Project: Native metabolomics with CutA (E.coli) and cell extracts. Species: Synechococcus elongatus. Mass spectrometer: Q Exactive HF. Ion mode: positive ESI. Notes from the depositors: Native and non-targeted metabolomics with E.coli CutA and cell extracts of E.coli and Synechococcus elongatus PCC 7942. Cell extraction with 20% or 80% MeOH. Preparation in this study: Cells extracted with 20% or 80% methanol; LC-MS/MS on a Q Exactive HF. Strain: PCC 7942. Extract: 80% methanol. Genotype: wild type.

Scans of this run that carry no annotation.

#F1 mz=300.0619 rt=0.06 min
57.0382 13
73.0473 14
75.0444 17
91.0575 25
227.9296 18
227.9534 15
269.9970 40
284.0510 20
285.0260 19
286.0282 100

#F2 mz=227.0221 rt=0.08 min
55.5777 45
104.2696 47
106.4199 45
122.3394 49
123.3917 52
155.5725 50
222.1492 94
222.1726 100

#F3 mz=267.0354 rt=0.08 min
50.9756 4
73.0474 62
91.0578 100
114.0739 5
225.0435 4
226.1330 5
227.0233 10
229.0018 37
251.0049 5
252.9830 24
265.0203 11
267.0349 17

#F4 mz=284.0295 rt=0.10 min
73.0472 32
91.0576 53
93.0543 19
94.8868 14
219.7471 61
228.0414 14
257.8547 12
267.9970 17
269.9762 100
269.9987 85

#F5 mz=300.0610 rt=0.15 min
63.0023 10
73.0473 12
91.0576 13
92.0466 10
222.8557 29
247.8977 10
269.9969 34
284.0502 32
285.0256 16
286.0288 100
300.0623 15

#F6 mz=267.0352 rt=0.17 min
73.0474 55
91.0578 100
199.8660 3
211.0272 4
213.9795 3
225.0435 5
227.0221 8
229.0013 39
252.9564 3
252.9832 24
265.0197 11
267.0345 19

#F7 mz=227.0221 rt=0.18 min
72.7948 99
84.8694 88
119.8911 83
143.7713 100
147.6893 86
172.6177 99

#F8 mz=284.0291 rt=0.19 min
65.9116 12
73.0473 41
91.0575 38
92.0566 22
93.0546 27
228.0395 14
268.0203 16
268.9986 18
269.9762 100
269.9988 90

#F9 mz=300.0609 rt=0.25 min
73.0472 13
91.0576 20
115.9630 12
269.9986 32
284.0490 22
286.0290 100

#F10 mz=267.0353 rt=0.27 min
73.0474 55
75.0273 3
91.0578 100
105.9550 3
204.1073 4
223.0260 3
225.0412 4
227.0226 13
229.0012 34
247.0121 4
251.0036 5
252.9834 19
265.0183 15
267.0345 12

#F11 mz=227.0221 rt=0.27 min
195.2109 45
221.2082 47
224.7786 100

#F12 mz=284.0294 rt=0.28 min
91.0575 53
92.0565 20
93.0544 30
148.9579 13
221.7633 48
268.0197 21
269.9754 76
269.9977 100

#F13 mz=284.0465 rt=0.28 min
73.0475 35
252.8039 35
269.9741 80
269.9989 100
284.0488 42

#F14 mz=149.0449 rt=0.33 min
65.0392 17
73.0472 45
75.0267 34
91.0578 100
93.0366 60
121.0284 43
121.0385 15
149.0444 58

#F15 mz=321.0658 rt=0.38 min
116.9665 3
141.0649 3
142.9819 5
143.8637 3
154.9816 27
168.9980 5
172.9927 11
180.9976 11
199.0078 41
211.0081 25
229.0183 100

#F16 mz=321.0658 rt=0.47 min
142.9820 5
154.9818 26
168.9973 3
172.9919 10
180.9976 7
192.9424 3
199.0077 39
211.0083 19
224.0632 4
224.0846 2
229.0185 100

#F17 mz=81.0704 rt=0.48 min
53.0393 18
54.0347 6
56.9654 18
79.0548 82
81.0704 100

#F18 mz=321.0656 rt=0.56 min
162.9938 13
173.0148 18
189.0090 17
191.0251 20
199.0081 16
217.0410 21
219.0195 18
228.9797 21
229.0185 35
235.0510 17
247.0151 27
247.0512 17
265.0256 17
275.0459 100

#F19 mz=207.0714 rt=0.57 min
85.0139 3
103.0244 16
115.0242 6
121.0348 6
129.0398 4
133.0346 100
141.0396 4
151.0451 28
156.0506 4
159.0502 48
171.0502 9
177.0607 15
189.0607 8
207.0713 70

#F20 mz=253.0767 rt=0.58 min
103.0242 2
133.0346 22
151.0452 6
159.0500 3
161.0294 100
179.0400 3
207.0712 12

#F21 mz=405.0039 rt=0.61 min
90.9770 8
256.9665 5
260.9620 2
274.9427 3
274.9772 61
292.9877 16
302.9713 3
303.0073 2
312.9932 5
321.0188 4
331.0034 30
349.0139 100
358.9997 6
377.0081 28

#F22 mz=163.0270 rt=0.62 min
87.0116 3
105.0219 22
107.0010 5
117.0216 3
123.0322 11
133.0164 5
133.0341 3
135.0319 100
153.0424 42
158.0476 3
163.0266 66

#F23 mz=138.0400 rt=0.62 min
56.9655 8
85.0140 2
103.0244 11
115.0242 17
121.0350 5
133.0346 100

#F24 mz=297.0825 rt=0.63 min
73.0474 11
91.0578 35
131.0017 14
149.0124 50
183.0123 21
205.0382 33
220.2498 8
220.2754 21
225.0424 12
265.0192 7
267.0001 34
268.9974 38
281.0515 22
283.0302 100

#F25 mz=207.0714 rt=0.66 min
85.0138 3
103.0243 15
115.0241 6
121.0348 6
129.0397 4
133.0346 100
141.0397 4
151.0451 29
156.0505 3
159.0502 50
171.0502 8
177.0607 16
189.0607 8
207.0714 70

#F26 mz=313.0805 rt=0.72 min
84.0812 12
131.0018 6
145.0173 32
149.0122 13
163.0276 12
175.0276 12
193.0383 72
195.0127 7
211.0487 17
221.0331 100
228.9097 6
239.0443 11
266.9251 5
284.9358 12

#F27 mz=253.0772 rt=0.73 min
84.0450 5
131.0014 3
133.0347 20
149.0122 4
151.0448 6
154.9413 3
161.0295 100
162.9138 7
172.9522 8
207.0693 18
222.9349 3
228.9786 12
239.1053 3
246.9890 3

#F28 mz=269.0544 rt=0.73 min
56.9655 6
100.9914 3
112.9912 2
131.0016 47
136.0619 17
137.0663 15
149.0121 93
167.0227 13
172.0277 2
177.0070 100
195.0175 18
223.0487 5

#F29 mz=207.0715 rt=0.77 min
81.0341 4
103.0244 16
115.0241 5
121.0348 8
129.0398 4
133.0347 100
141.0398 4
151.0453 32
156.0508 4
159.0502 47
171.0502 9
177.0609 17
189.0604 8
207.0716 69

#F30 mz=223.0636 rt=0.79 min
56.9655 17
73.0476 6
91.0579 12
100.9912 5
112.9912 4
119.0018 3
131.0017 31
149.0122 100
159.0628 3
167.0227 21
180.9146 4
207.0321 6
209.0112 9
223.0657 25
